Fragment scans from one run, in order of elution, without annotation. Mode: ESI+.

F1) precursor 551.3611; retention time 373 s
LARGE: m/z 551.354
MEDIUM: m/z 143.064
SMALL: m/z 549.336; 549.300; 547.964; 544.382; 528.699; 466.238; 378.446; 361.840; 315.199; 236.006; 215.089; 213.124; 204.087; 191.974; 190.977; 166.066; 153.997; 145.066; 112.020; 104.048

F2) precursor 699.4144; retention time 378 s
LARGE: m/z 699.410
MEDIUM: m/z 656.370; 599.007; 597.775; 575.162; 558.587; 537.962; 528.024; 498.094; 479.274; 381.885; 371.153; 362.940; 348.137; 339.069; 290.992; 273.148; 264.939; 242.970; 192.106; 162.095; 134.108

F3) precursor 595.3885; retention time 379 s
LARGE: m/z 595.383
SMALL: m/z 592.428; 581.240; 566.697; 565.339; 510.279; 509.271; 509.189; 469.245; 375.204; 331.176; 303.138; 243.121; 230.116; 209.085; 199.093; 185.075; 184.122; 183.097; 171.061; 111.045; 98.047

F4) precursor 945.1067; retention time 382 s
LARGE: m/z 485.042; 483.044; 449.066; 447.068
MEDIUM: m/z 487.038; 486.044; 484.047; 451.061; 450.067; 448.070
SMALL: m/z 488.042; 389.108

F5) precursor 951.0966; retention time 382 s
LARGE: m/z 487.038; 486.044; 485.042; 483.042; 449.065; 447.068
MEDIUM: m/z 489.038; 488.041; 484.046; 451.063; 450.067; 448.071
SMALL: m/z 452.065; 391.108

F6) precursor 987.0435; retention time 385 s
LARGE: m/z 491.002; 489.004; 488.008; 487.007
MEDIUM: m/z 987.032; 524.988; 522.980; 492.011; 490.008; 427.084; 417.055; 416.059; 415.054; 401.035; 392.108; 391.108; 389.111; 309.011; 219.099; 188.052; 171.020; 134.098

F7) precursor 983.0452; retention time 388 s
LARGE: m/z 491.004; 489.004; 487.009
MEDIUM: m/z 983.042; 526.984; 524.978; 522.983; 490.009; 488.012; 451.030; 447.065; 425.090; 417.056; 416.059; 415.053; 400.026; 389.109; 309.012; 188.052; 171.020
SMALL: m/z 391.115; 353.130

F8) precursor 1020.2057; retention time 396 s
LARGE: m/z 560.146; 559.152; 558.150; 522.173
MEDIUM: m/z 809.370; 564.141; 563.137; 562.143; 561.149; 534.739; 525.174; 524.171; 523.159; 486.047; 485.051; 483.049; 472.573; 447.066; 427.249; 363.087; 313.266; 310.050

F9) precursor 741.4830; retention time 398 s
LARGE: m/z 741.476
MEDIUM: m/z 710.059; 647.217; 555.097; 515.111; 463.116; 449.196; 442.288; 430.911; 428.365; 427.243; 404.215; 401.248; 361.156; 337.099; 321.053; 311.258; 252.193; 226.956; 184.081; 169.099; 145.100

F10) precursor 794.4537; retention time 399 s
LARGE: m/z 794.446
MEDIUM: m/z 489.995; 489.004; 487.011
SMALL: m/z 792.441; 782.750; 717.294; 490.025; 486.973; 477.114; 390.272; 311.139; 265.175; 241.082; 225.932; 204.062; 188.047; 166.080; 165.137; 152.113; 134.094; 133.103

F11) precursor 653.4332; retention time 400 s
LARGE: m/z 653.423
MEDIUM: m/z 651.393; 651.251; 596.223; 594.325; 565.759; 564.628; 563.241; 485.234; 459.270; 443.142; 391.228; 390.242; 383.243; 382.818; 375.247; 372.235; 362.208; 325.235; 265.969; 244.916; 104.109

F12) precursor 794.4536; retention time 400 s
LARGE: m/z 794.447
MEDIUM: m/z 766.459; 489.007; 488.022; 451.049; 444.815; 305.189
SMALL: m/z 609.279; 601.073; 491.013; 424.891; 418.898; 387.196; 371.149; 337.078; 297.176; 250.983; 249.152; 240.035; 230.085; 223.929; 147.120

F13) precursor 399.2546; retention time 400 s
LARGE: m/z 399.253
MEDIUM: m/z 359.222; 211.101
SMALL: m/z 397.250; 372.177; 368.160; 351.307; 347.164; 341.359; 331.220; 329.101; 325.160; 298.130; 294.120; 258.208; 239.271; 233.993; 211.063; 207.063; 169.099; 168.078; 165.096

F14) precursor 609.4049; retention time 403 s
LARGE: m/z 609.398
MEDIUM: m/z 595.391; 230.115; 168.063; 133.100; 99.028
SMALL: m/z 606.438; 533.047; 522.030; 493.276; 488.712; 481.265; 470.254; 442.865; 376.064; 375.247; 303.168; 279.982; 243.116; 226.947; 143.114; 135.004

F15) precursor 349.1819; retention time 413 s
LARGE: m/z 349.177
MEDIUM: m/z 347.210
SMALL: m/z 317.245; 247.217; 237.081; 236.132; 230.889; 223.126; 222.105; 162.975; 156.887

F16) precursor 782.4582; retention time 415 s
LARGE: m/z 761.410; 737.319; 693.891; 649.355; 637.416; 540.563; 531.280; 507.321; 499.351; 476.267; 447.076; 430.208; 386.225; 304.244; 263.053; 247.155; 233.190; 233.105; 195.110; 161.061; 151.108; 109.104

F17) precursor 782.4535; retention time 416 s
LARGE: m/z 782.448
SMALL: m/z 780.432; 779.407; 779.285; 769.775; 759.879; 561.365; 561.219; 483.342; 466.828; 446.231; 438.171; 420.244; 416.239; 365.995; 307.216; 305.221; 241.158; 241.137; 226.952; 121.063; 109.062

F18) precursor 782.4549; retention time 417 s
LARGE: m/z 782.447
SMALL: m/z 754.441; 619.394; 581.367; 575.882; 561.870; 539.317; 516.263; 445.210; 437.259; 411.247; 360.238; 340.143; 309.211; 261.174; 245.147; 226.953; 197.142; 163.110; 156.997; 95.086; 56.944

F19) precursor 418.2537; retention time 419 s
LARGE: m/z 415.394; 415.252; 400.210; 399.710; 379.143; 376.073; 371.210; 361.277; 360.252; 351.243; 323.081; 318.164; 287.131; 282.904; 274.119; 250.104; 245.119; 229.042; 222.149; 216.924; 139.072; 137.020

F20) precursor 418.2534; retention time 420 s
LARGE: m/z 418.249
SMALL: m/z 414.292; 412.726; 392.950; 392.711; 384.294; 371.160; 353.661; 351.251; 350.180; 349.150; 321.131; 311.230; 309.799; 262.817; 261.110; 252.784; 246.026; 240.115; 239.059; 222.090; 192.003

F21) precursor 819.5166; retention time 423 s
LARGE: m/z 421.250; 420.247; 419.251; 418.249
SMALL: m/z 422.252

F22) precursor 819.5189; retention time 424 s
LARGE: m/z 421.250; 420.247; 419.252; 418.249
SMALL: m/z 422.252

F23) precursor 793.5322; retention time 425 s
LARGE: m/z 398.266; 397.271; 396.266
MEDIUM: m/z 399.264; 167.143; 166.157; 149.130; 125.095
SMALL: m/z 636.370; 421.249; 419.254; 380.244; 371.164; 293.229; 210.145; 205.120; 185.185; 184.168; 184.075; 177.125; 135.115; 124.112

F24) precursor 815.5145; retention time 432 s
LARGE: m/z 418.249
MEDIUM: m/z 813.503; 483.088; 445.218; 421.250; 420.246; 419.247; 407.225; 258.182; 211.150; 109.066
SMALL: m/z 797.479; 773.484; 555.331; 539.245; 511.296; 430.869; 408.214; 406.210; 349.117; 321.202; 308.228

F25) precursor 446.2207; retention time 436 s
LARGE: m/z 446.216; 340.143
MEDIUM: m/z 444.342; 341.150
SMALL: m/z 444.303; 443.336; 424.214; 388.097; 361.001; 336.175; 324.238; 310.128; 295.138; 292.943; 292.137; 257.112; 243.949; 168.050; 153.089; 143.090; 135.115; 98.090

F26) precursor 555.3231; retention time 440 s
LARGE: m/z 555.315
MEDIUM: m/z 535.439; 411.272; 382.249; 366.173; 345.234; 308.860; 281.129; 265.190; 207.140; 109.099; 109.033; 95.086
SMALL: m/z 551.973; 481.286; 427.266; 355.186; 335.147; 263.162; 217.164; 125.094; 107.086

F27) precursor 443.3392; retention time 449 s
LARGE: m/z 443.334
MEDIUM: m/z 441.283
SMALL: m/z 441.737; 441.447; 441.319; 441.217; 432.730; 414.349; 367.305; 362.231; 361.156; 343.185; 330.178; 288.130; 286.318; 283.219; 281.226; 276.129; 214.920; 209.113; 145.054; 98.983

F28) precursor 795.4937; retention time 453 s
LARGE: m/z 795.485; 693.379
MEDIUM: m/z 722.416; 721.410; 681.427; 670.798; 511.288; 288.927; 226.954
SMALL: m/z 715.801; 694.380; 689.885; 666.290; 651.455; 623.354; 525.264; 510.271; 421.260; 418.259; 381.130; 356.143; 329.184

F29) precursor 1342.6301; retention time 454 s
LARGE: m/z 1342.615
MEDIUM: m/z 977.231; 779.867; 679.807; 679.288; 529.262; 378.906
SMALL: m/z 1322.586; 1290.001; 859.490; 816.190; 813.480; 606.780; 570.236; 469.665; 460.237; 446.230; 368.141; 104.107

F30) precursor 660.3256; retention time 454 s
LARGE: m/z 660.317
MEDIUM: m/z 646.325; 587.786; 387.161; 284.148; 170.081; 142.086; 120.080
SMALL: m/z 656.300; 647.326; 633.332; 627.334; 596.786; 588.280; 587.287; 586.785; 509.244; 359.167; 353.166; 301.174; 188.094; 111.079

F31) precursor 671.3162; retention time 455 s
LARGE: m/z 671.309
MEDIUM: m/z 668.888; 652.284; 651.425; 651.283; 593.786; 587.184; 536.278; 535.250; 533.268; 508.368; 507.360; 456.193; 437.666; 421.178; 394.866; 308.368; 285.157; 230.155; 170.079; 143.092; 120.080

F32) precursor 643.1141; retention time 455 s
LARGE: m/z 643.107; 410.099; 408.104
MEDIUM: m/z 641.396; 623.376; 607.133; 597.667; 557.190; 542.837; 409.108; 385.236; 362.928; 322.130; 319.091; 298.945; 236.034; 222.015; 220.037; 211.135; 198.065; 149.094; 130.062

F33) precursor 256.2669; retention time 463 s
LARGE: m/z 256.264
SMALL: m/z 241.094; 197.136; 197.023; 189.163; 183.911; 169.195; 166.167; 157.097; 153.094; 149.099; 122.061; 116.104; 107.964; 95.084

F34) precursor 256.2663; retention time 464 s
LARGE: m/z 256.264
SMALL: m/z 243.060; 240.264; 219.215; 207.172; 206.986; 198.934; 195.138; 191.179; 189.157; 182.881; 174.930; 143.140; 123.114; 121.098; 119.026; 113.128; 107.082; 102.092; 97.097; 89.937; 73.886

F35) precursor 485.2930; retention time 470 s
LARGE: m/z 485.288
MEDIUM: m/z 450.064; 447.064
SMALL: m/z 483.303; 483.260; 483.046; 482.831; 471.295; 463.802; 437.228; 421.212; 412.739; 400.132; 370.900; 365.139; 352.891; 251.078; 214.157; 201.136; 168.048; 151.025; 128.061

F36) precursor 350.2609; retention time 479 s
LARGE: m/z 350.264; 348.322; 348.286; 348.110; 314.274; 313.269; 313.206; 308.232; 289.100; 278.084; 235.127; 232.037; 223.051; 218.168; 216.921; 207.992; 135.078

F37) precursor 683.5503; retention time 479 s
LARGE: m/z 354.266; 353.266
MEDIUM: m/z 355.266
SMALL: m/z 681.424; 668.260; 667.211; 653.439; 578.746; 542.258; 517.136; 503.415; 486.866; 447.144; 412.233; 398.056; 356.917; 355.210; 352.199; 337.110; 292.899; 220.934; 139.081

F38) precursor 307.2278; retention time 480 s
LARGE: m/z 307.227; 305.159
SMALL: m/z 283.125; 274.139; 251.170; 241.209; 241.100; 233.923; 233.151; 207.064; 155.011; 153.133; 101.057

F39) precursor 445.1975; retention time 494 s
LARGE: m/z 445.194
MEDIUM: m/z 403.199; 396.319; 377.293; 354.050; 286.029; 235.170
SMALL: m/z 442.736; 423.260; 401.183; 375.239; 366.718; 363.133; 360.264; 314.850; 307.265; 301.228; 264.125; 242.929; 193.124; 168.049; 115.976

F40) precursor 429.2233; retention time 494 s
LARGE: m/z 429.220
MEDIUM: m/z 226.953
SMALL: m/z 426.258; 418.471; 417.925; 387.247; 362.928; 347.171; 333.143; 327.075; 316.009; 311.293; 302.864; 232.103; 227.959; 192.069; 180.085; 170.071; 163.057; 129.067; 120.081; 100.967

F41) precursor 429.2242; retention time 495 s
LARGE: m/z 429.219
SMALL: m/z 427.236; 427.113; 413.193; 409.276; 407.751; 397.306; 397.234; 393.214; 387.105; 332.253; 315.107; 282.907; 257.188; 232.103; 227.953; 226.949; 223.099; 215.934; 184.073; 171.030; 141.961

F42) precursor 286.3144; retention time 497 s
LARGE: m/z 286.311
MEDIUM: m/z 284.291
SMALL: m/z 284.336; 257.118; 252.157; 243.229; 225.271; 220.936; 207.094; 144.089; 115.073

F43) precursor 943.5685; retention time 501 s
LARGE: m/z 943.559
MEDIUM: m/z 870.488; 869.488; 729.368; 657.342; 463.143; 347.095
SMALL: m/z 925.550; 817.459; 801.446; 800.442; 799.449; 757.398; 619.283; 591.218; 578.224; 545.219; 535.156; 405.149; 363.090; 311.265; 226.954

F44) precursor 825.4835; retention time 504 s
LARGE: m/z 825.476
MEDIUM: m/z 779.426; 755.442; 553.248; 491.264; 226.949
SMALL: m/z 781.438; 769.149; 754.078; 738.416; 713.412; 697.394; 644.344; 617.400; 615.316; 470.200; 351.310; 347.185; 343.177; 185.042; 155.095; 93.070

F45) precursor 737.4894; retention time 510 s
LARGE: m/z 737.482
MEDIUM: m/z 735.520; 735.482; 648.777; 511.295; 376.853; 313.262; 236.074; 226.956
SMALL: m/z 660.713; 634.059; 561.472; 519.397; 467.263; 411.271; 404.911; 323.228; 310.973; 282.961; 214.040; 202.088; 129.989

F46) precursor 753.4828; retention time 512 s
LARGE: m/z 753.478
MEDIUM: m/z 595.347; 541.300; 540.293; 539.282
SMALL: m/z 613.881; 609.362; 596.348; 581.328; 514.763; 497.243; 483.263; 467.254; 459.339; 455.184; 443.318; 413.214; 277.172; 226.950; 220.931; 202.088; 184.035

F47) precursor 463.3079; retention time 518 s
LARGE: m/z 463.303
MEDIUM: m/z 458.796; 447.350; 439.722; 248.985; 229.211; 219.094; 168.051; 148.965; 84.865
SMALL: m/z 444.329; 431.216; 417.832; 410.167; 386.844; 341.282; 312.302; 257.128; 221.083; 182.147; 158.966; 134.106

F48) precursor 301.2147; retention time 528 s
LARGE: m/z 301.211; 258.251
MEDIUM: m/z 276.262; 257.247; 240.243; 211.888; 210.145; 133.025
SMALL: m/z 299.701; 299.115; 239.239; 233.111; 222.167; 175.871; 159.983; 112.076

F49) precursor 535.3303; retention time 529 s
LARGE: m/z 535.324
MEDIUM: m/z 517.314
SMALL: m/z 533.320; 533.259; 525.743; 519.323; 518.313; 515.241; 499.089; 443.829; 437.233; 386.260; 384.262; 383.253; 279.234; 267.140; 219.216; 209.116; 199.059; 157.047; 121.111; 113.104

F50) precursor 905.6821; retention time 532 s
LARGE: m/z 905.671; 178.124
MEDIUM: m/z 610.349; 498.271; 497.265; 469.266; 405.253; 404.254; 384.181; 196.133; 179.126; 161.061
SMALL: m/z 627.379; 611.349; 456.427; 430.907; 406.266; 391.275; 275.148; 274.145; 226.954; 162.064

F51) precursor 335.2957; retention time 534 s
LARGE: m/z 335.292
MEDIUM: m/z 303.233
SMALL: m/z 333.326; 333.260; 333.208; 333.157; 308.196; 295.196; 286.888; 280.129; 273.197; 258.879; 255.894; 235.131; 232.207; 231.104; 220.931; 197.024

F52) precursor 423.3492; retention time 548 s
LARGE: m/z 423.344
SMALL: m/z 421.235; 408.241; 407.373; 358.660; 341.197; 327.233; 314.221; 298.309; 291.130; 288.922; 274.148; 258.201; 255.207; 226.950; 218.098; 206.119; 191.890; 171.051; 165.060; 149.965; 111.079

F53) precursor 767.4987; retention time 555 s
LARGE: m/z 767.490
MEDIUM: m/z 581.328; 301.089; 226.953
SMALL: m/z 765.516; 764.551; 750.469; 693.417; 681.423; 595.340; 540.283; 511.242; 509.309; 497.236; 430.907; 417.323; 385.188; 373.108; 362.929; 315.103; 158.963; 139.036

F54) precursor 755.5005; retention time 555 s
LARGE: m/z 755.492; 541.297
MEDIUM: m/z 753.500; 751.491; 651.370; 597.363; 583.344; 555.312; 542.308; 527.270; 509.308; 507.372; 486.233; 470.289; 469.274; 461.359; 413.217; 373.112; 355.253; 185.043
SMALL: m/z 485.231; 329.121

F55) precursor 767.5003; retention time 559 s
LARGE: m/z 767.492; 693.417
MEDIUM: m/z 765.512; 694.424; 404.275
SMALL: m/z 764.539; 757.801; 698.292; 695.429; 692.377; 681.423; 582.333; 511.326; 511.247; 510.335; 509.311; 498.900; 430.918; 425.179; 405.278; 385.238; 226.950

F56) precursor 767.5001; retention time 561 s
LARGE: m/z 767.490; 765.513; 693.417
MEDIUM: m/z 694.417; 509.306; 498.908; 226.952
SMALL: m/z 750.475; 695.423; 665.413; 645.107; 628.843; 511.293; 498.947; 495.294; 404.276; 373.112; 325.296; 318.871; 149.133; 137.135; 95.094

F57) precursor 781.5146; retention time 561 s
LARGE: m/z 781.510
MEDIUM: m/z 779.504; 665.421; 637.392; 623.381; 607.227; 569.330; 568.323; 567.312; 496.297; 495.298; 485.234; 416.081; 415.154; 346.123; 316.116; 315.107; 301.091; 277.133; 237.106; 226.948; 149.094

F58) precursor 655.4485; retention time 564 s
LARGE: m/z 638.432; 637.428; 494.388; 493.388; 401.219; 311.260
MEDIUM: m/z 655.446; 639.438; 620.434; 563.405; 495.407; 402.224; 327.180; 312.262; 257.174; 158.968; 147.119; 137.128; 135.117; 133.103; 123.114; 111.081

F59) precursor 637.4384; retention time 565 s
LARGE: m/z 637.432
MEDIUM: m/z 362.925; 257.179
SMALL: m/z 634.449; 621.333; 620.423; 601.416; 578.300; 430.909; 419.280; 381.277; 372.232; 365.214; 358.102; 345.242; 307.232; 258.105; 226.954; 193.149; 184.894; 164.115; 124.046

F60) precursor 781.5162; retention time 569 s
LARGE: m/z 781.508
MEDIUM: m/z 708.438; 707.434; 567.313
SMALL: m/z 763.490; 709.433; 667.407; 637.391; 595.347; 581.329; 568.319; 554.305; 511.252; 496.299; 495.291; 457.200; 453.209; 385.185; 373.110; 315.102; 301.089; 185.042

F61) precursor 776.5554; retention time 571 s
LARGE: m/z 707.436; 609.357; 567.313; 522.606; 495.289; 483.218; 429.178; 385.190; 373.111; 371.163; 311.254; 309.241; 301.091; 243.085
MEDIUM: m/z 679.398; 625.384; 581.322; 554.307; 453.206; 432.205; 311.293; 209.134

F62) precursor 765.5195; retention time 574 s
LARGE: m/z 765.509; 763.496
MEDIUM: m/z 725.520; 696.604; 619.257; 601.458; 562.405; 518.830; 509.273; 495.290; 482.909; 413.271; 389.859; 383.270; 373.103; 312.249; 311.256; 310.251; 293.209; 293.172; 190.064; 158.967

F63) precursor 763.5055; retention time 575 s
LARGE: m/z 763.496
MEDIUM: m/z 509.276; 495.293; 312.260; 311.263; 184.069
SMALL: m/z 664.967; 603.452; 580.455; 498.920; 496.288; 438.300; 417.248; 410.243; 340.261; 326.237; 284.812; 243.089; 237.232; 226.960; 215.125; 157.109

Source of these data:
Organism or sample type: Cyanobacteria
Mass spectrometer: maXis
Preparation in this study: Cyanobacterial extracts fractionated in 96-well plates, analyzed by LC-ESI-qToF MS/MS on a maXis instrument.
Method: LC-ESI-qToF MS/MS, maXis
Dataset: Cyanobacteria
